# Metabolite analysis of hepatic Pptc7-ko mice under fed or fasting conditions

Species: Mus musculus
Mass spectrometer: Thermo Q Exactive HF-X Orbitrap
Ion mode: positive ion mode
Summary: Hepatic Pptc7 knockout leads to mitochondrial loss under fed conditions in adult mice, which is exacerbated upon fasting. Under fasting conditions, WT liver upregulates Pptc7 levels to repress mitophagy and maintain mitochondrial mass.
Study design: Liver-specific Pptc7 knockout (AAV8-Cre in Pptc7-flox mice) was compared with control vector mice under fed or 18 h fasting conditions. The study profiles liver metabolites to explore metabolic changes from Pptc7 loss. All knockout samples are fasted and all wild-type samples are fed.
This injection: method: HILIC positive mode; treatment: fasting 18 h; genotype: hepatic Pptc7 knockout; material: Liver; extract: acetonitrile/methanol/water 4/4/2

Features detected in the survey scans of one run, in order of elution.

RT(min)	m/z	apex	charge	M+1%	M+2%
0.03	160.097	5.9e5	-	-	-
0.03	158.096	5.8e5	-	-	-
0.03	168.069	3.8e5	-	-	-
0.08	146.019	3.2e6	-	-	-
0.08	123.941	2.8e6	-	-	-
0.08	88.076	1.2e6	-	-	-
0.10	139.914	2.7e6	-	-	-
0.10	136.940	1.1e6	-	-	-
0.10	142.122	6.8e5	-	-	-
0.10	164.967	6.8e5	-	-	-
0.10	190.020	5.6e5	-	-	-
0.10	189.970	3.4e5	-	-	-
0.12	233.970	5.2e5	-	-	-
0.13	165.051	4.9e5	-	-	-
0.13	199.001	3.5e5	-	-	-
0.16	107.967	3.9e6	-	-	-
0.16	165.113	6.4e5	-	-	-
0.16	179.063	3.3e5	-	-	-
0.20	148.993	4.0e6	-	-	-
0.21	186.995	1.1e6	-	-	-
0.21	702.412	8.0e5	-	-	-
0.31	123.055	1.1e6	-	-	-
0.37	106.046	8.9e5	-	-	-
0.41	701.408	1.8e6	-	-	-
0.41	694.494	1.0e6	-	-	-
0.42	475.297	2.6e6	1	34	-
0.42	226.180	5.1e5	-	-	-
0.43	487.296	3.2e6	-	-	-
0.43	504.322	3.1e6	-	-	-
0.43	532.353	1.0e6	-	-	-
0.43	181.028	6.5e5	-	-	-
0.45	708.510	3.3e6	1	43	-
0.45	896.768	3.3e6	1	51	-
0.45	870.753	3.1e6	1	56	-
0.45	898.783	3.0e6	1	57	-
0.45	575.503	2.6e6	1	40	-
0.45	682.539	2.6e6	1	57	-
0.45	658.539	2.1e6	-	-	-
0.45	920.768	2.1e6	1	62	-
0.45	894.753	2.1e6	1	57	-
0.45	846.753	2.1e6	1	55	-
0.45	641.511	2.0e6	1	36	-
0.45	607.390	1.9e6	1	34	-
0.45	900.798	1.9e6	1	53	-
0.45	687.494	1.6e6	-	-	-
0.45	922.782	1.5e6	1	56	-
0.45	848.767	1.5e6	1	62	-
0.45	868.738	1.3e6	-	-	-
0.45	877.725	1.3e6	1	60	-
0.45	860.769	1.3e6	1	58	-
0.45	601.518	1.3e6	-	-	-
0.45	684.554	1.2e6	-	-	-
0.45	844.738	1.2e6	1	55	-
0.45	599.502	1.1e6	-	-	-
0.45	879.740	1.0e6	-	-	-
0.45	354.336	1.0e6	-	-	-
0.45	573.487	1.0e6	-	-	-
0.45	918.752	8.2e5	-	-	-
0.45	736.542	7.8e5	-	-	-
0.45	842.722	6.7e5	-	-	-
0.45	946.783	6.3e5	1	61	-
0.45	903.739	5.5e5	-	-	-
0.45	851.710	5.4e5	-	-	-
0.45	144.982	3.9e6	-	-	-
0.45	675.422	3.8e6	-	-	-
0.45	337.273	3.6e6	-	-	-
0.45	355.069	3.3e6	-	-	-
0.45	639.495	2.8e6	-	-	-
0.45	615.496	2.7e6	1	38	-
0.45	634.538	2.1e6	1	36	-
0.45	445.119	2.1e6	-	-	-
0.45	313.273	2.0e6	-	-	-
0.45	146.980	1.6e6	-	-	-
0.45	339.289	1.6e6	-	-	-
0.45	212.095	1.3e6	-	-	-
0.45	341.266	1.3e6	-	-	-
0.45	617.512	1.2e6	-	-	-
0.45	636.554	1.1e6	-	-	-
0.45	613.480	1.0e6	-	-	-
0.45	269.226	8.2e5	-	-	-
0.45	311.257	6.9e5	-	-	-
0.45	589.483	5.2e5	-	-	-
0.45	246.242	3.9e5	-	-	-
0.46	264.090	2.8e6	-	-	-
0.46	427.243	2.6e6	-	-	-
0.46	248.113	2.2e6	-	-	-
0.46	424.362	1.7e6	-	-	-
0.46	452.394	6.9e5	-	-	-
0.46	266.086	5.0e5	-	-	-
0.47	445.201	3.6e6	-	-	-
0.47	336.311	3.3e6	-	-	-
0.47	178.032	2.8e6	-	-	-
0.47	259.169	2.3e6	-	-	-
0.47	468.389	1.7e6	-	-	-
0.48	369.296	3.7e6	-	-	-
0.48	308.175	3.7e6	-	-	-
0.48	430.243	3.3e6	-	-	-
0.48	350.222	3.2e6	-	-	-
0.48	347.314	3.1e6	-	-	-
0.48	390.274	2.9e6	-	-	-
0.48	364.341	2.4e6	-	-	-
0.48	417.253	2.4e6	-	-	-
0.48	461.348	2.0e6	-	-	-
0.49	292.201	4.1e6	-	-	-
0.49	361.235	3.8e6	-	-	-
0.49	393.791	3.4e6	-	-	-
0.49	277.128	2.5e6	-	-	-
0.49	392.774	2.2e6	-	-	-
0.49	96.158	2.1e6	-	-	-
0.49	96.156	2.0e6	-	-	-
0.49	299.110	1.9e6	-	-	-
0.50	91.054	3.7e6	-	-	-
0.50	116.071	2.3e6	-	-	-
0.50	630.616	2.3e6	-	-	-
0.50	172.079	2.3e6	-	-	-
0.50	132.048	1.8e6	-	-	-
0.50	226.122	1.2e6	-	-	-
0.50	313.235	3.8e6	-	-	-
0.50	158.154	2.0e6	-	-	-
0.51	181.101	3.1e6	-	-	-
0.52	357.260	4.3e6	-	-	-
0.52	415.759	3.3e6	-	-	-
0.52	370.331	3.0e6	-	-	-
0.52	411.180	2.8e6	-	-	-
0.52	396.331	2.7e6	-	-	-
0.52	150.091	2.6e6	-	-	-
0.52	414.657	2.1e6	-	-	-
0.52	282.279	2.0e6	-	-	-
0.52	173.096	1.9e6	-	-	-
0.52	98.754	1.6e6	-	-	-
0.52	505.410	1.6e6	-	-	-
0.52	145.101	1.4e6	-	-	-
0.53	481.219	4.3e6	-	-	-
0.53	144.081	4.2e6	-	-	-
0.53	270.242	4.0e6	-	-	-
0.53	413.194	3.9e6	-	-	-
0.53	239.211	3.8e6	-	-	-
0.53	147.065	3.3e6	-	-	-
0.53	867.369	3.2e6	1	68	-
0.53	83.050	3.1e6	-	-	-
0.53	103.054	3.1e6	-	-	-
0.53	115.054	2.7e6	-	-	-
0.53	111.044	2.7e6	-	-	-
0.53	138.128	2.1e6	-	-	-
0.53	550.265	2.1e6	-	-	-
0.53	279.122	2.1e6	-	-	-
0.53	366.299	1.9e6	-	-	-
0.53	80.050	1.8e6	-	-	-
0.53	133.101	1.4e6	-	-	-
0.53	99.044	1.4e6	-	-	-
0.53	69.034	1.2e6	-	-	-
0.54	254.247	4.2e6	-	-	-
0.54	409.162	3.8e6	-	-	-
0.54	818.410	3.0e6	-	-	-
0.54	267.122	2.4e6	-	-	-
0.54	171.149	1.8e6	-	-	-
0.55	449.347	4.2e6	1	33	-
0.55	134.096	3.1e6	-	-	-
0.55	123.080	2.0e6	-	-	-
0.55	296.258	1.6e6	-	-	-
0.56	238.216	4.2e6	-	-	-
0.56	334.310	3.6e6	-	-	-
0.56	120.081	2.9e6	-	-	-
0.56	392.312	2.4e6	-	-	-
0.56	386.325	2.1e6	-	-	-
0.56	200.164	1.9e6	-	-	-
0.56	197.153	7.9e5	-	-	-
0.56	242.211	2.2e6	-	-	-
0.56	81.070	2.1e6	-	-	-
0.56	284.221	1.7e6	-	-	-
0.56	294.242	1.5e6	-	-	-
0.56	316.211	8.1e5	-	-	-
0.56	147.117	6.4e5	-	-	-
0.57	658.509	4.2e6	-	-	-
0.57	600.467	4.1e6	-	-	-
0.57	227.211	3.7e6	-	-	-
0.57	702.535	3.2e6	-	-	-
0.57	431.206	2.8e6	-	-	-
0.57	511.230	2.7e6	1	32	-
0.57	210.185	2.3e6	-	-	-
0.57	121.101	2.1e6	-	-	-
0.57	448.232	1.8e6	-	-	-
0.57	122.096	1.7e6	-	-	-
0.57	395.242	1.7e6	-	-	-
0.57	413.253	1.7e6	-	-	-
0.57	97.065	1.6e6	-	-	-
0.57	123.117	1.4e6	-	-	-
0.57	139.112	1.3e6	-	-	-
0.57	161.132	1.2e6	-	-	-
0.57	135.117	1.1e6	-	-	-
0.58	250.110	3.2e6	-	-	-
0.58	887.563	3.2e6	-	-	-
0.58	180.174	3.0e6	-	-	-
0.58	904.590	2.9e6	1	52	-
0.58	600.506	2.8e6	-	-	-
0.58	232.190	2.7e6	-	-	-
0.58	254.211	2.3e6	-	-	-
0.58	601.518	2.3e6	-	-	-
0.58	808.513	2.2e6	1	49	-
0.58	812.546	2.0e6	1	43	-
